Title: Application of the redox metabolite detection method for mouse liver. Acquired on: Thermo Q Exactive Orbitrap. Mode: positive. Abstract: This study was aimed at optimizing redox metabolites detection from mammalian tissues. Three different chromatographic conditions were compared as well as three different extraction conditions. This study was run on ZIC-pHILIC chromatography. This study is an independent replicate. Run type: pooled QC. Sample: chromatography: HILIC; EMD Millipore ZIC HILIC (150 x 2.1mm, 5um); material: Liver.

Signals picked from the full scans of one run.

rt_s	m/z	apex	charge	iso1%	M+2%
1226	219.929	1.9e4	-	-	-
1226	250.994	1.2e4	-	-	-
1227	324.830	1.8e4	-	-	-
1227	218.866	1.8e4	-	-	-
1227	164.107	1.6e4	-	-	-
1229	126.091	2.1e4	-	-	-
1229	686.200	1.8e4	-	-	-
1229	446.797	1.8e4	-	-	-
1229	124.112	1.7e4	-	-	-
1229	221.017	1.7e4	-	-	-
1229	177.112	1.6e4	-	-	-
1229	454.813	1.6e4	-	-	-
1229	125.060	1.6e4	-	-	-
1229	329.015	1.4e4	-	-	-
1229	142.006	1.4e4	-	-	-
1229	403.305	1.4e4	-	-	-
1229	213.215	1.1e4	-	-	-
1230	300.841	5.1e4	-	-	-
1230	388.803	4.8e4	-	-	-
1230	356.807	2.7e4	-	-	-
1230	198.923	2.3e4	-	-	-
1230	510.741	2.1e4	-	-	-
1230	212.941	1.5e4	-	-	-
1230	294.206	1.4e4	-	-	-
1230	150.091	1.4e4	-	-	-
1232	250.897	2.0e4	-	-	-
1232	256.904	1.3e4	-	-	-
1232	91.054	1.2e4	-	-	-
1233	422.779	3.1e4	-	-	-
1233	212.912	2.5e4	-	-	-
1233	450.804	1.9e4	-	-	-
1233	145.931	1.7e4	-	-	-
1233	234.149	1.7e4	-	-	-
1233	167.143	1.4e4	-	-	-
1235	178.873	6.7e4	-	-	-
1235	298.813	5.6e4	-	-	-
1235	284.837	3.7e4	-	-	-
1235	238.891	3.5e4	-	-	-
1235	218.891	1.9e4	-	-	-
1235	260.857	1.6e4	-	-	-
